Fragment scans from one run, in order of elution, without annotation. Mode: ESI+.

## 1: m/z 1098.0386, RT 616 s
BEGIN PEAKS
226.953[0.05]
228.959[0.04]
265.955[0.04]
265.985[0.04]
267.329[0.04]
288.914[0.04]
371.929[0.04]
404.956[0.04]
424.843[0.03]
430.916[0.03]
473.144[0.04]
560.501[1.00]
561.503[0.42]
562.216[0.04]
562.507[0.15]
717.815[0.04]
822.529[0.04]
936.286[0.04]
END PEAKS

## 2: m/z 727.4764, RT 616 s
BEGIN PEAKS
117.094[0.33]
184.074[1.00]
204.182[0.34]
219.907[0.34]
235.205[0.32]
317.908[0.32]
318.128[0.34]
337.103[0.34]
361.270[0.96]
363.282[0.35]
364.256[0.32]
541.471[0.38]
542.504[0.32]
665.420[0.31]
685.403[0.32]
723.533[0.59]
724.542[0.59]
725.523[0.34]
END PEAKS

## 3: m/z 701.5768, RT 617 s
BEGIN PEAKS
124.997[0.06]
158.963[0.04]
184.073[1.00]
226.951[0.07]
265.168[0.04]
362.925[0.05]
412.804[0.04]
430.918[0.14]
560.498[0.08]
561.501[0.08]
566.884[0.05]
582.366[0.04]
697.526[0.05]
698.442[0.07]
698.480[0.08]
698.531[0.09]
698.944[0.06]
699.471[0.05]
END PEAKS

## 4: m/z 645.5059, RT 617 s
BEGIN PEAKS
128.954[0.86]
172.972[0.58]
184.078[0.83]
198.999[0.83]
203.007[0.78]
250.084[0.90]
275.035[0.65]
282.281[0.60]
293.215[0.62]
466.005[0.66]
481.271[0.74]
489.850[0.74]
557.927[0.81]
591.456[0.78]
608.409[0.75]
630.821[0.70]
642.351[1.00]
642.537[0.90]
END PEAKS

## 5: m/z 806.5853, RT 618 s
BEGIN PEAKS
96.041[0.09]
115.933[0.12]
146.982[0.08]
158.963[0.09]
184.074[1.00]
200.949[0.09]
271.082[0.09]
273.098[0.09]
362.922[0.08]
398.230[0.11]
430.905[0.11]
465.243[0.10]
498.901[0.09]
537.908[0.08]
734.461[0.08]
803.471[0.15]
803.586[0.12]
804.533[0.10]
END PEAKS

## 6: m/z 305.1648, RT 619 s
BEGIN PEAKS
118.121[0.85]
149.047[1.00]
158.970[0.73]
193.017[0.93]
239.093[0.84]
260.022[0.82]
267.899[0.78]
276.039[0.76]
303.101[0.73]
303.132[0.80]
END PEAKS

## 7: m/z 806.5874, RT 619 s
BEGIN PEAKS
121.102[0.11]
129.989[0.10]
146.984[0.20]
158.963[0.16]
184.074[1.00]
185.077[0.11]
226.956[0.20]
265.959[0.12]
270.972[0.11]
271.081[0.14]
364.075[0.11]
498.905[0.11]
499.381[0.11]
635.291[0.10]
769.466[0.11]
802.559[0.11]
803.574[0.14]
804.547[0.28]
END PEAKS

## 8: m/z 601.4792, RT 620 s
BEGIN PEAKS
244.102[0.60]
261.124[0.51]
332.922[0.56]
348.276[0.53]
388.151[0.53]
400.233[0.53]
401.941[0.49]
469.921[0.97]
497.821[0.87]
514.259[0.50]
515.252[0.53]
528.225[0.59]
560.053[0.61]
560.499[0.71]
596.766[0.64]
599.286[1.00]
599.373[0.55]
599.413[0.91]
END PEAKS

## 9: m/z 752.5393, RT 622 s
BEGIN PEAKS
123.120[0.08]
124.999[0.07]
184.074[1.00]
185.079[0.13]
200.960[0.07]
226.949[0.09]
337.274[0.10]
361.277[0.11]
364.264[0.07]
427.278[0.07]
462.995[0.07]
663.769[0.09]
683.419[0.09]
684.632[0.08]
717.170[0.09]
749.547[0.12]
750.494[0.07]
750.544[0.14]
END PEAKS

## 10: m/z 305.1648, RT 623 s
BEGIN PEAKS
103.046[0.82]
117.903[0.65]
129.064[0.66]
155.974[1.00]
158.975[0.60]
161.041[0.79]
191.794[0.74]
210.268[0.59]
211.267[0.54]
229.154[0.82]
233.049[0.54]
235.107[0.65]
244.774[0.54]
249.185[0.56]
255.744[0.68]
275.041[0.56]
303.096[0.62]
303.146[0.62]
END PEAKS

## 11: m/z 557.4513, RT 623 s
BEGIN PEAKS
216.924[0.65]
226.953[0.75]
231.082[0.84]
252.269[0.84]
263.259[0.64]
265.968[0.74]
313.169[0.93]
349.766[0.94]
352.906[0.80]
408.932[0.96]
415.111[0.74]
420.438[0.68]
420.887[0.71]
471.687[0.72]
524.241[0.70]
531.366[0.78]
555.313[1.00]
555.395[0.67]
END PEAKS

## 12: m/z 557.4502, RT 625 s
BEGIN PEAKS
158.960[0.51]
210.115[0.65]
282.338[0.50]
283.272[0.55]
294.213[0.52]
330.853[0.47]
349.182[1.00]
354.898[0.52]
356.931[0.47]
360.330[0.53]
387.324[0.61]
420.103[0.63]
428.228[0.64]
500.782[0.56]
533.446[0.47]
538.521[0.43]
554.375[0.44]
554.417[0.47]
END PEAKS

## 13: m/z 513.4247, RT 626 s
BEGIN PEAKS
131.990[0.52]
226.835[0.44]
226.951[0.52]
242.845[0.70]
243.936[0.49]
254.147[0.59]
264.271[0.51]
265.903[0.56]
265.965[0.54]
270.141[0.44]
444.871[0.54]
478.268[0.49]
482.315[0.53]
506.756[0.46]
510.238[0.50]
510.332[0.53]
511.280[0.67]
511.361[1.00]
END PEAKS

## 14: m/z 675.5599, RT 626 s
BEGIN PEAKS
124.063[0.11]
184.074[1.00]
200.954[0.23]
226.954[0.11]
247.201[0.18]
265.956[0.11]
268.958[0.09]
271.073[0.13]
294.933[0.11]
316.154[0.10]
540.897[0.09]
613.464[0.09]
622.806[0.10]
658.643[0.10]
661.466[0.10]
672.403[0.10]
672.454[0.10]
675.551[0.18]
END PEAKS

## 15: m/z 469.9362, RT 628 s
BEGIN PEAKS
95.084[0.43]
129.991[0.42]
144.073[0.56]
156.983[0.36]
158.965[0.39]
200.949[0.45]
209.121[0.35]
226.953[0.53]
265.963[1.00]
284.179[0.40]
333.940[0.34]
427.284[0.43]
428.303[0.41]
430.290[0.39]
433.142[0.42]
439.696[0.45]
453.147[0.33]
468.293[0.41]
END PEAKS

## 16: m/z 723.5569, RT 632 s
BEGIN PEAKS
109.100[0.17]
125.000[0.21]
131.095[0.18]
184.073[1.00]
226.952[0.31]
301.075[0.20]
361.269[0.30]
364.260[0.17]
369.344[0.16]
381.330[0.18]
464.795[0.17]
540.475[0.40]
541.478[0.31]
583.502[0.17]
619.975[0.17]
682.449[0.18]
721.460[0.18]
721.523[0.53]
END PEAKS

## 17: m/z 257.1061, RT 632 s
BEGIN PEAKS
97.868[0.73]
113.099[0.41]
122.981[0.62]
133.091[0.60]
152.061[0.68]
165.072[0.63]
167.086[1.00]
183.090[0.53]
205.039[0.47]
226.135[0.51]
238.217[0.56]
249.230[0.51]
255.153[0.60]
255.195[0.54]
END PEAKS

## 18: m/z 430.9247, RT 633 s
BEGIN PEAKS
157.010[0.06]
158.920[0.06]
158.964[0.20]
199.086[0.06]
226.954[1.00]
227.952[0.12]
250.881[0.06]
291.963[0.06]
295.974[0.08]
345.135[0.06]
354.943[0.06]
365.112[0.06]
407.976[0.07]
428.221[0.06]
428.281[0.09]
429.165[0.07]
429.245[0.14]
429.311[0.30]
END PEAKS

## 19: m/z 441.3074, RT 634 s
BEGIN PEAKS
226.949[0.52]
229.287[0.54]
243.127[0.63]
291.232[0.64]
306.897[0.71]
320.140[0.55]
332.299[0.48]
341.247[0.64]
374.878[0.48]
393.307[0.64]
396.834[0.57]
399.231[0.49]
401.285[0.57]
413.229[0.61]
438.239[1.00]
438.354[0.52]
438.496[0.52]
439.342[0.99]
END PEAKS

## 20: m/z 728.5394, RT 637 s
BEGIN PEAKS
135.006[0.09]
158.962[0.10]
184.073[1.00]
185.071[0.12]
210.037[0.10]
226.925[0.08]
226.952[0.29]
265.955[0.13]
311.302[0.09]
361.266[0.09]
420.891[0.11]
427.299[0.12]
432.923[0.08]
588.523[0.09]
704.456[0.09]
724.492[0.15]
724.533[0.13]
725.506[0.13]
END PEAKS

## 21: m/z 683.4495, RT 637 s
BEGIN PEAKS
158.969[0.63]
185.992[0.54]
209.047[0.79]
216.932[0.65]
226.956[1.00]
265.963[0.62]
288.813[0.55]
309.193[0.57]
316.190[0.65]
323.240[0.56]
355.070[0.63]
378.898[0.53]
448.968[0.65]
495.273[0.68]
555.196[0.58]
613.334[0.99]
617.404[0.63]
681.646[0.62]
END PEAKS

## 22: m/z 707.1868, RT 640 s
BEGIN PEAKS
184.075[1.00]
185.082[0.40]
215.043[0.50]
223.084[0.45]
225.065[0.42]
228.961[0.45]
270.975[0.41]
281.052[0.40]
293.160[0.38]
295.837[0.45]
361.033[0.39]
401.938[0.45]
420.911[0.38]
441.299[0.45]
464.130[0.39]
543.343[0.48]
547.306[0.38]
567.895[0.40]
END PEAKS

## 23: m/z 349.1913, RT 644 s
BEGIN PEAKS
149.054[0.74]
153.074[0.79]
173.139[0.78]
184.076[0.78]
205.039[0.50]
239.087[0.63]
262.255[0.74]
280.973[0.56]
309.826[0.83]
310.709[0.57]
318.178[0.89]
324.863[0.53]
328.898[1.00]
330.029[0.65]
330.998[0.65]
333.329[0.76]
347.132[0.51]
347.218[0.56]
END PEAKS

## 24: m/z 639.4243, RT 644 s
BEGIN PEAKS
133.984[0.50]
158.981[0.47]
230.113[0.50]
241.121[0.58]
265.961[0.71]
311.302[0.45]
327.140[0.41]
388.849[0.41]
406.908[0.40]
437.871[0.43]
464.255[0.43]
550.060[0.39]
555.364[0.41]
561.924[0.44]
568.958[0.46]
569.307[1.00]
572.318[0.44]
575.440[0.40]
END PEAKS

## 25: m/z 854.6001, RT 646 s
BEGIN PEAKS
184.073[0.05]
186.082[0.06]
226.949[0.13]
300.968[0.05]
310.913[0.05]
364.941[0.06]
413.071[0.05]
439.285[0.05]
441.296[1.00]
442.301[0.14]
511.924[0.05]
608.881[0.06]
646.866[0.05]
651.860[0.05]
723.021[0.06]
750.528[0.05]
851.596[0.06]
852.030[0.05]
END PEAKS

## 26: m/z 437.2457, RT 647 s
BEGIN PEAKS
141.050[0.46]
174.093[1.00]
197.081[0.48]
199.960[0.43]
218.920[0.45]
225.184[0.52]
228.023[0.65]
230.983[0.49]
300.112[0.42]
315.154[0.64]
327.122[0.55]
369.129[0.51]
380.782[0.54]
402.326[0.69]
435.181[0.48]
435.223[0.60]
END PEAKS

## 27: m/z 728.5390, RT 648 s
BEGIN PEAKS
135.103[0.08]
158.963[0.08]
184.074[1.00]
185.082[0.08]
214.160[0.08]
226.953[0.08]
264.132[0.09]
265.968[0.08]
279.188[0.08]
292.965[0.09]
308.190[0.08]
401.002[0.08]
487.322[0.09]
518.925[0.10]
596.965[0.08]
664.472[0.08]
724.540[0.08]
725.483[0.15]
END PEAKS

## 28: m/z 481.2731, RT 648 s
BEGIN PEAKS
130.972[0.09]
166.087[0.09]
171.004[0.09]
177.109[0.08]
209.021[0.11]
232.127[0.09]
232.986[0.08]
257.919[0.10]
279.201[0.08]
285.177[0.09]
317.922[0.08]
338.108[0.08]
396.129[0.08]
411.738[0.08]
441.295[1.00]
442.304[0.17]
478.265[0.10]
479.239[0.09]
END PEAKS

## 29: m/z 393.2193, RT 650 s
BEGIN PEAKS
149.025[0.79]
158.086[0.67]
158.991[0.53]
249.827[0.76]
255.064[0.81]
256.952[0.81]
260.992[0.64]
265.959[0.61]
280.139[0.57]
292.820[0.56]
319.300[0.63]
333.155[0.65]
362.690[0.97]
385.697[0.88]
390.192[0.67]
390.337[0.85]
390.672[1.00]
391.283[0.67]
END PEAKS

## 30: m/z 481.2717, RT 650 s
BEGIN PEAKS
129.986[0.09]
149.025[0.08]
209.052[0.09]
225.056[0.09]
252.949[0.08]
283.734[0.07]
315.155[0.08]
320.973[0.07]
372.159[0.07]
373.246[0.10]
375.205[0.11]
380.022[0.08]
405.152[0.07]
441.297[1.00]
442.300[0.32]
443.203[0.09]
474.288[0.09]
479.321[0.08]
END PEAKS

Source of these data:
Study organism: Homo sapiens
Acquired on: maXis
Preparation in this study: Samples extracted with ethyl acetate or methanol; analysed by LC-MS/MS on a maXis qTOF instrument.
Clinical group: cystic fibrosis
Project: Lung cysticFibrosis tandemMS
